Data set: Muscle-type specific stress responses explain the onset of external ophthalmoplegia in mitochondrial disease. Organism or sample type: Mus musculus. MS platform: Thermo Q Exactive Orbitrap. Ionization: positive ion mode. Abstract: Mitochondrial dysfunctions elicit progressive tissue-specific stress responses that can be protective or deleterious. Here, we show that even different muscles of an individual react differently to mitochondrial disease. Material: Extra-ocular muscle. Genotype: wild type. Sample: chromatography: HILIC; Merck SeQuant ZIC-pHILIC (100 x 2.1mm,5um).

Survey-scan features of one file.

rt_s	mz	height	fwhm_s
705	247.129	1.8e5	12
705	338.076	1.8e5	12
706	98.984	1.8e5	9
706	576.193	1.5e5	9
706	623.036	9.8e4	9
707	83.060	2.1e6	12
707	477.001	4.9e5	11
707	490.073	3.7e5	8
707	140.143	2.9e5	43
707	387.087	1.6e5	19
707	136.076	1.0e5	20
708	415.000	1.6e6	14
708	364.121	7.3e5	12
708	512.056	2.1e5	8
708	534.037	1.7e5	8
708	303.177	1.5e5	13
708	260.135	1.5e5	13
708	148.935	1.3e5	31
708	122.006	1.1e5	33
710	324.059	5.1e5	12
710	498.982	2.7e5	13
710	250.093	2.6e5	26
710	560.983	2.2e5	15
710	582.964	1.2e5	14
710	85.065	1.2e5	32
711	253.008	1.2e6	18
711	58.065	6.3e5	12
711	342.139	3.6e5	13
711	205.035	3.0e5	11
711	436.982	3.0e5	14
711	346.041	2.8e5	20
711	250.051	1.9e5	9
711	203.223	1.7e5	28
711	118.090	1.3e5	22
711	120.966	1.1e5	18
712	164.008	1.6e6	14
712	185.990	1.2e6	13
712	159.151	3.7e5	25
712	213.016	2.8e5	13
712	296.972	2.0e5	11
